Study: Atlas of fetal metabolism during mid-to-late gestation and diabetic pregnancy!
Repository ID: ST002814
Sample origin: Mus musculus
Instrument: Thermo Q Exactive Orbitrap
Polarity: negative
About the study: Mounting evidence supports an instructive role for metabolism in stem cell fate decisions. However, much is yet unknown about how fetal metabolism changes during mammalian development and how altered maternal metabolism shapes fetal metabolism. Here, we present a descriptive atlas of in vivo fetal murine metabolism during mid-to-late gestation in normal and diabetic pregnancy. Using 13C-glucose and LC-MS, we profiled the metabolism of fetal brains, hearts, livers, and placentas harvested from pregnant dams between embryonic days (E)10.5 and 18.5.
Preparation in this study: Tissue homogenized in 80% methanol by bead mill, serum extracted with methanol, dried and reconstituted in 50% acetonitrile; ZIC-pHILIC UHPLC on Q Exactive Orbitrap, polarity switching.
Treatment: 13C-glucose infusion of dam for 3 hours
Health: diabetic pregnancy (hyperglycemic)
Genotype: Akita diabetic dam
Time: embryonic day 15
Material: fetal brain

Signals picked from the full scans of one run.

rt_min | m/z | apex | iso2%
4.15 | 476.1281 | 4.2e4 | -
4.15 | 253.0843 | 3.3e4 | -
4.15 | 164.9528 | 3.3e4 | -
4.15 | 269.9770 | 3.2e4 | -
4.15 | 340.0806 | 2.9e4 | -
4.15 | 157.0596 | 2.6e4 | -
4.20 | 288.9838 | 1.9e5 | -
4.20 | 217.0332 | 1.6e5 | -
4.20 | 265.0422 | 1.5e5 | -
4.20 | 73.0276 | 1.2e5 | -
4.20 | 92.0561 | 9.7e4 | -
4.20 | 350.1066 | 9.6e4 | -
4.20 | 333.0914 | 8.4e4 | -
4.20 | 270.9734 | 7.8e4 | -
4.20 | 487.1276 | 6.3e4 | -
4.20 | 233.0817 | 5.6e4 | -
4.20 | 193.0600 | 4.6e4 | -
4.20 | 183.0279 | 3.7e4 | -
4.20 | 103.0495 | 3.3e4 | -
4.20 | 412.1010 | 2.7e4 | -
4.20 | 309.0316 | 2.4e4 | -
4.20 | 330.1279 | 2.2e4 | -
4.25 | 92.0431 | 1.9e5 | -
4.25 | 71.0120 | 1.6e5 | -
4.25 | 390.1124 | 9.0e4 | -
4.25 | 182.9689 | 6.8e4 | -
4.25 | 328.0428 | 5.4e4 | -
4.25 | 174.0386 | 5.1e4 | -
4.25 | 92.0374 | 4.8e4 | -
4.25 | 92.0089 | 4.6e4 | -
4.25 | 192.9960 | 4.0e4 | -
4.25 | 192.0647 | 2.6e4 | -
4.25 | 239.0379 | 2.1e4 | -
4.25 | 240.1415 | 1.9e4 | -
4.30 | 279.0369 | 1.5e5 | -
4.30 | 413.1644 | 1.1e5 | -
4.30 | 379.0979 | 1.1e5 | -
4.30 | 115.0015 | 9.4e4 | -
4.30 | 346.1163 | 8.2e4 | -
4.30 | 287.9875 | 6.0e4 | -
4.30 | 324.0722 | 4.6e4 | -
4.30 | 188.0590 | 4.3e4 | -
4.30 | 211.0066 | 3.3e4 | -
4.30 | 401.0793 | 2.8e4 | -
4.30 | 177.9548 | 2.8e4 | -
4.30 | 415.0632 | 2.7e4 | -
4.30 | 210.0785 | 2.6e4 | -
4.36 | 226.0812 | 1.9e5 | -
4.36 | 157.0110 | 1.5e5 | -
4.36 | 374.1538 | 1.4e5 | -
4.36 | 92.0222 | 1.2e5 | -
4.36 | 435.0858 | 1.0e5 | -
4.36 | 182.9866 | 9.6e4 | -
4.36 | 217.0503 | 5.2e4 | -
4.36 | 281.0337 | 5.1e4 | -
4.36 | 339.0477 | 4.1e4 | -
4.36 | 293.0495 | 4.1e4 | -
4.36 | 227.9710 | 3.7e4 | -
4.36 | 291.9939 | 3.3e4 | -
4.36 | 278.0680 | 3.2e4 | -
4.36 | 166.0593 | 2.8e4 | -
4.36 | 202.0699 | 2.6e4 | -
4.36 | 162.0209 | 2.6e4 | -
4.36 | 250.1428 | 2.0e4 | -
4.36 | 183.1005 | 1.6e4 | -
4.41 | 298.0215 | 1.5e5 | -
4.41 | 130.0687 | 1.1e5 | -
4.41 | 79.9552 | 7.6e4 | -
4.41 | 461.1486 | 6.9e4 | -
4.41 | 181.0154 | 6.9e4 | -
4.41 | 398.0849 | 6.2e4 | -
4.41 | 451.1433 | 5.1e4 | -
4.41 | 145.0121 | 4.9e4 | -
4.41 | 174.0750 | 4.6e4 | -
4.41 | 325.9650 | 4.3e4 | -
4.41 | 102.0622 | 2.5e4 | -
4.41 | 305.1342 | 2.5e4 | -
4.41 | 361.1476 | 2.4e4 | -
4.41 | 215.0539 | 2.3e4 | -
4.41 | 239.0631 | 2.2e4 | -
4.41 | 141.0900 | 1.9e4 | -
4.41 | 236.1718 | 1.7e4 | -
4.41 | 122.0704 | 1.6e4 | -
4.41 | 159.0754 | 1.6e4 | -
4.46 | 130.1003 | 1.2e5 | -
4.46 | 193.0696 | 8.0e4 | -
4.46 | 182.9534 | 6.5e4 | -
4.46 | 363.0875 | 5.7e4 | -
4.46 | 370.0896 | 5.7e4 | -
4.46 | 173.9820 | 5.3e4 | -
4.46 | 169.0154 | 5.1e4 | -
4.46 | 342.0108 | 4.2e4 | -
4.46 | 301.9982 | 4.0e4 | -
4.46 | 152.9996 | 3.9e4 | -
4.46 | 144.0434 | 2.8e4 | -
4.46 | 130.0740 | 2.8e4 | -
4.46 | 201.1111 | 2.6e4 | -
4.46 | 261.1476 | 2.3e4 | -
4.46 | 310.0205 | 2.1e4 | -
4.46 | 256.0571 | 2.1e4 | -
4.46 | 447.2059 | 1.8e4 | -
4.46 | 130.0380 | 1.7e4 | -
4.46 | 256.0918 | 1.6e4 | -
4.46 | 360.1259 | 1.6e4 | -
4.52 | 207.0753 | 1.7e5 | -
4.52 | 116.9264 | 7.0e4 | -
4.52 | 322.1118 | 5.7e4 | -
4.52 | 158.0801 | 4.1e4 | -
4.52 | 281.0967 | 4.1e4 | -
4.52 | 264.0720 | 4.0e4 | -
4.52 | 339.1204 | 3.6e4 | -
4.52 | 184.0706 | 3.1e4 | -
4.52 | 224.0808 | 2.5e4 | -
4.52 | 166.0448 | 2.4e4 | -
4.57 | 280.0764 | 1.5e5 | -
4.57 | 220.0909 | 1.2e5 | -
4.57 | 182.9357 | 9.6e4 | -
4.57 | 308.0711 | 9.0e4 | -
4.57 | 235.9515 | 6.8e4 | -
4.57 | 273.0742 | 6.4e4 | -
4.57 | 130.0895 | 6.4e4 | -
4.57 | 236.9778 | 5.8e4 | -
4.57 | 196.0707 | 4.4e4 | -
4.57 | 150.0151 | 3.9e4 | -
4.57 | 130.1053 | 3.3e4 | -
4.57 | 166.0290 | 3.3e4 | -
4.57 | 142.9940 | 3.3e4 | -
4.57 | 128.0173 | 3.2e4 | -
4.57 | 220.0066 | 3.1e4 | -
4.57 | 130.0938 | 3.0e4 | -
4.57 | 184.9316 | 3.0e4 | -
4.57 | 267.0814 | 2.8e4 | -
4.57 | 182.9952 | 2.4e4 | -
4.57 | 142.0852 | 2.2e4 | -
4.57 | 122.0309 | 2.2e4 | -
4.57 | 128.0382 | 2.1e4 | -
4.57 | 297.1507 | 1.9e4 | -
4.57 | 199.0955 | 1.8e4 | -
4.62 | 146.9638 | 1.8e5 | -
4.62 | 158.1164 | 1.7e5 | -
4.62 | 236.0027 | 1.0e5 | -
4.62 | 270.0998 | 9.9e4 | -
4.62 | 131.0823 | 4.4e4 | -
4.62 | 399.0763 | 3.7e4 | -
4.62 | 213.0107 | 3.5e4 | -
4.62 | 300.1178 | 3.1e4 | -
4.62 | 130.0649 | 2.7e4 | -
4.62 | 231.0967 | 2.6e4 | -
4.62 | 444.1952 | 2.5e4 | -
4.62 | 286.0886 | 2.0e4 | -
4.62 | 183.0254 | 2.0e4 | -
4.62 | 218.0650 | 1.4e4 | -
4.68 | 176.0543 | 2.0e5 | -
4.68 | 310.0943 | 1.5e5 | -
4.68 | 130.0812 | 7.9e4 | -
4.68 | 144.9733 | 7.1e4 | -
4.68 | 348.0884 | 6.4e4 | -
4.68 | 250.0661 | 4.3e4 | -
4.68 | 280.0838 | 4.2e4 | -
4.68 | 220.1170 | 3.5e4 | -
4.68 | 136.0053 | 2.8e4 | -
4.68 | 189.0860 | 2.8e4 | -
4.68 | 130.0762 | 2.7e4 | -
4.68 | 220.1448 | 2.4e4 | -
4.68 | 128.0283 | 2.3e4 | -
4.68 | 182.0473 | 1.8e4 | -
4.68 | 160.9473 | 1.6e4 | -
4.68 | 114.9343 | 1.4e4 | -
4.73 | 264.1069 | 1.5e5 | -
4.73 | 130.1018 | 1.2e5 | -
4.73 | 411.1237 | 5.5e4 | -
4.73 | 248.0757 | 4.0e4 | -
4.73 | 128.0486 | 3.2e4 | -
4.73 | 386.1174 | 2.8e4 | -
4.73 | 185.0909 | 2.4e4 | -
4.73 | 130.0125 | 1.9e4 | -
4.73 | 246.1074 | 1.8e4 | -
4.73 | 131.0077 | 1.8e4 | -
4.73 | 179.0646 | 1.5e4 | -
4.73 | 172.0957 | 1.4e4 | -
4.78 | 202.1064 | 2.1e5 | -
4.78 | 253.0480 | 1.1e5 | -
4.78 | 388.0971 | 5.3e4 | -
4.78 | 127.0492 | 4.7e4 | -
4.78 | 184.0959 | 4.5e4 | -
4.78 | 284.0802 | 2.9e4 | -
4.78 | 233.0193 | 2.3e4 | -
4.78 | 388.1329 | 1.7e4 | -
4.78 | 132.8657 | 1.6e4 | -
4.78 | 144.1090 | 1.6e4 | -
4.78 | 230.9842 | 1.3e4 | -
4.83 | 390.1125 | 1.2e5 | 66
4.83 | 146.0626 | 7.9e4 | -
4.83 | 244.0297 | 4.3e4 | -
4.83 | 100.0385 | 4.1e4 | -
4.83 | 148.0609 | 4.1e4 | -
4.83 | 231.0214 | 3.5e4 | -
4.83 | 209.0394 | 3.4e4 | -
4.83 | 319.0744 | 3.4e4 | -
4.83 | 103.9182 | 3.4e4 | -
4.83 | 198.0525 | 2.7e4 | -
4.83 | 296.0713 | 2.5e4 | -
4.83 | 182.8964 | 2.3e4 | -
4.83 | 310.1274 | 2.1e4 | -
4.83 | 317.0765 | 2.1e4 | -
4.83 | 153.0285 | 1.8e4 | -
4.83 | 234.0963 | 1.4e4 | -
4.83 | 228.2029 | 1.3e4 | -
4.83 | 169.0598 | 1.3e4 | -
4.89 | 150.0374 | 2.0e5 | -
4.89 | 74.0230 | 1.9e5 | -
4.89 | 98.0228 | 1.1e5 | -
4.89 | 188.0342 | 8.5e4 | -
4.89 | 390.1310 | 5.9e4 | -
4.89 | 322.0064 | 5.8e4 | -
4.89 | 139.0128 | 5.1e4 | -
4.89 | 148.0219 | 4.9e4 | -
4.89 | 168.0256 | 4.9e4 | -
4.89 | 106.9417 | 4.6e4 | -
4.89 | 82.0280 | 4.4e4 | -
4.89 | 148.0357 | 3.7e4 | -
4.89 | 337.0858 | 3.6e4 | -
4.89 | 70.0280 | 3.1e4 | -
4.89 | 182.9793 | 2.9e4 | -
4.89 | 265.1207 | 2.8e4 | -
4.89 | 134.0802 | 2.6e4 | -
4.89 | 232.0241 | 2.5e4 | -
4.89 | 211.1068 | 1.8e4 | -
4.89 | 322.0576 | 1.8e4 | -
4.94 | 278.1224 | 1.5e5 | -
4.94 | 146.0635 | 9.4e4 | -
4.94 | 146.0389 | 7.6e4 | -
4.94 | 293.0971 | 7.4e4 | -
4.94 | 104.0334 | 6.9e4 | -
4.94 | 210.0421 | 3.6e4 | -
4.94 | 291.0812 | 3.6e4 | -
4.94 | 283.1311 | 3.5e4 | -
4.94 | 357.1313 | 3.3e4 | -
4.94 | 418.1798 | 2.5e4 | -
4.94 | 148.0368 | 2.4e4 | -
4.94 | 143.0441 | 2.2e4 | -
4.94 | 380.1282 | 2.2e4 | -
4.94 | 95.0232 | 2.1e4 | -
4.94 | 334.1230 | 1.9e4 | -
4.94 | 317.9929 | 1.9e4 | -
4.94 | 272.0167 | 1.8e4 | -
4.94 | 86.0229 | 1.6e4 | -
4.94 | 154.0600 | 1.5e4 | -
4.94 | 266.0608 | 1.4e4 | -
4.94 | 240.0444 | 1.1e4 | -
4.99 | 320.0085 | 6.1e4 | -
4.99 | 406.1953 | 5.0e4 | -
4.99 | 126.9030 | 4.9e4 | -
4.99 | 209.0218 | 4.8e4 | -
4.99 | 176.0001 | 4.4e4 | -
4.99 | 147.0409 | 3.5e4 | -
4.99 | 134.0261 | 3.2e4 | -
4.99 | 182.0106 | 3.1e4 | -
4.99 | 216.0970 | 2.4e4 | -
4.99 | 284.1423 | 2.3e4 | -
4.99 | 84.0435 | 1.8e4 | -
4.99 | 374.1129 | 1.7e4 | -
4.99 | 168.0393 | 1.7e4 | -
4.99 | 350.1177 | 1.5e4 | -
4.99 | 216.0856 | 1.3e4 | -
4.99 | 327.9943 | 1.3e4 | -
5.04 | 320.1590 | 2.0e5 | -
5.04 | 404.1645 | 4.1e4 | -
5.04 | 369.0580 | 3.6e4 | -
5.04 | 436.1490 | 2.7e4 | -
5.04 | 372.1148 | 2.6e4 | -
5.04 | 142.0642 | 2.3e4 | -
5.04 | 206.0754 | 2.1e4 | -
5.04 | 365.1326 | 2.0e4 | -
5.04 | 342.1410 | 2.0e4 | -
5.04 | 244.1170 | 1.8e4 | -
5.04 | 226.0370 | 1.8e4 | -
5.04 | 337.0417 | 1.6e4 | -
5.04 | 185.0547 | 1.5e4 | -
5.09 | 414.1674 | 1.8e5 | -
5.09 | 180.0316 | 7.2e4 | -
5.09 | 182.9540 | 6.7e4 | -
5.09 | 429.1506 | 6.6e4 | -
5.09 | 320.0597 | 5.6e4 | -
5.09 | 185.0198 | 5.2e4 | -
5.09 | 182.0549 | 4.5e4 | -
5.09 | 116.0486 | 3.7e4 | -
5.09 | 336.0763 | 3.6e4 | -
5.09 | 299.0056 | 3.3e4 | -
5.09 | 407.1693 | 3.1e4 | -
5.09 | 241.0365 | 3.1e4 | -
5.09 | 392.1231 | 2.8e4 | -
5.09 | 351.0609 | 2.4e4 | -
5.09 | 141.0648 | 2.2e4 | -
5.09 | 146.9713 | 2.2e4 | -
5.09 | 204.0779 | 2.0e4 | -
5.09 | 125.9889 | 1.9e4 | -
5.09 | 240.1415 | 1.7e4 | -
5.09 | 329.1217 | 1.4e4 | -
5.09 | 308.1330 | 1.1e4 | -
5.14 | 155.0441 | 2.0e5 | -
5.14 | 259.1280 | 1.6e5 | -
5.14 | 338.0705 | 1.5e5 | -
5.14 | 122.9737 | 9.0e4 | -
5.14 | 265.0552 | 5.4e4 | -
5.14 | 298.9543 | 5.1e4 | -
5.14 | 336.0549 | 3.8e4 | -
5.14 | 203.1134 | 2.9e4 | -
5.14 | 315.0004 | 2.8e4 | -
5.14 | 242.0415 | 2.8e4 | -
5.14 | 389.0825 | 2.5e4 | -
5.14 | 167.0516 | 2.5e4 | -
5.14 | 403.1085 | 2.5e4 | -
5.14 | 158.0439 | 2.4e4 | -
5.14 | 377.0452 | 1.8e4 | -
5.14 | 185.0434 | 1.7e4 | -
5.14 | 80.0099 | 1.6e4 | -
5.14 | 340.1277 | 1.4e4 | -
5.14 | 292.1017 | 1.1e4 | -
5.20 | 136.0383 | 2.0e5 | -
5.20 | 389.0462 | 1.6e5 | -
5.20 | 373.0000 | 1.3e5 | -
5.20 | 317.0158 | 9.2e4 | -
5.20 | 115.0016 | 9.0e4 | -
5.20 | 425.1064 | 7.0e4 | -
5.20 | 293.1123 | 5.5e4 | -
5.20 | 154.0488 | 5.0e4 | -
5.20 | 420.1247 | 3.5e4 | -
5.20 | 373.0514 | 3.4e4 | -
5.20 | 380.9860 | 2.7e4 | -
5.20 | 225.0319 | 2.5e4 | -
5.20 | 129.0322 | 2.0e4 | -
5.20 | 347.0153 | 1.9e4 | -
5.20 | 94.9686 | 1.9e4 | -
5.20 | 325.0338 | 1.8e4 | -
5.20 | 186.9635 | 1.2e4 | -
5.25 | 192.0313 | 2.1e5 | -
5.25 | 221.0175 | 1.5e5 | -
5.25 | 410.1224 | 1.3e5 | -
5.25 | 399.0796 | 1.0e5 | -
5.25 | 121.0486 | 6.3e4 | -
5.25 | 191.0065 | 5.6e4 | -
5.25 | 303.0091 | 5.0e4 | -
5.25 | 421.0616 | 4.5e4 | -
5.25 | 390.0776 | 4.4e4 | -
5.25 | 199.0431 | 3.5e4 | -
5.25 | 182.9730 | 2.9e4 | -
5.25 | 129.0115 | 2.8e4 | -
5.25 | 171.0392 | 2.6e4 | -
5.25 | 80.9725 | 2.2e4 | -
5.25 | 243.1442 | 1.6e4 | -
5.25 | 176.0309 | 1.4e4 | -
5.25 | 100.0021 | 1.3e4 | -
5.30 | 116.9265 | 1.6e5 | -
5.30 | 190.9874 | 8.2e4 | -
5.30 | 105.9340 | 5.2e4 | -
5.30 | 371.9717 | 4.6e4 | -
5.30 | 129.0008 | 4.6e4 | -
5.30 | 413.0435 | 2.9e4 | -
5.30 | 93.0327 | 2.7e4 | -
5.30 | 187.0589 | 2.6e4 | -
5.30 | 265.0076 | 2.6e4 | -
5.30 | 261.0102 | 2.5e4 | -
5.30 | 446.1645 | 1.3e4 | -
5.36 | 372.9679 | 1.8e5 | -
5.36 | 191.0466 | 1.2e5 | -
5.36 | 191.0267 | 8.7e4 | -
5.36 | 191.0248 | 7.1e4 | -
5.36 | 212.9996 | 6.0e4 | -
5.36 | 199.0654 | 5.2e4 | -
5.36 | 402.1045 | 4.8e4 | -
5.36 | 129.0223 | 4.7e4 | -
5.36 | 391.0299 | 3.9e4 | -
5.36 | 190.9998 | 3.8e4 | -
5.36 | 129.0213 | 3.7e4 | -
5.36 | 157.0234 | 3.7e4 | -
5.36 | 191.0293 | 3.5e4 | -
5.36 | 191.0369 | 2.8e4 | -
5.36 | 261.0040 | 2.8e4 | -
5.36 | 414.1226 | 2.6e4 | -
5.36 | 191.0537 | 2.5e4 | -
5.36 | 217.0138 | 2.4e4 | -
5.36 | 388.0783 | 2.2e4 | -
5.36 | 275.0002 | 2.0e4 | -
5.36 | 129.0237 | 1.9e4 | -
5.36 | 252.9921 | 1.8e4 | -
5.41 | 412.1066 | 5.0e4 | -
5.41 | 110.0340 | 5.0e4 | -
5.41 | 453.1627 | 4.4e4 | -
5.41 | 364.9821 | 3.4e4 | -
5.41 | 304.0504 | 2.6e4 | -
5.41 | 382.0598 | 2.5e4 | -
5.41 | 279.0965 | 2.5e4 | -
5.41 | 442.1199 | 2.5e4 | -
5.41 | 276.1067 | 2.2e4 | -
5.41 | 221.0581 | 2.1e4 | -
5.41 | 109.0387 | 2.0e4 | -
5.41 | 290.0271 | 1.9e4 | -
5.41 | 219.0753 | 1.4e4 | -
5.41 | 194.9379 | 1.2e4 | -
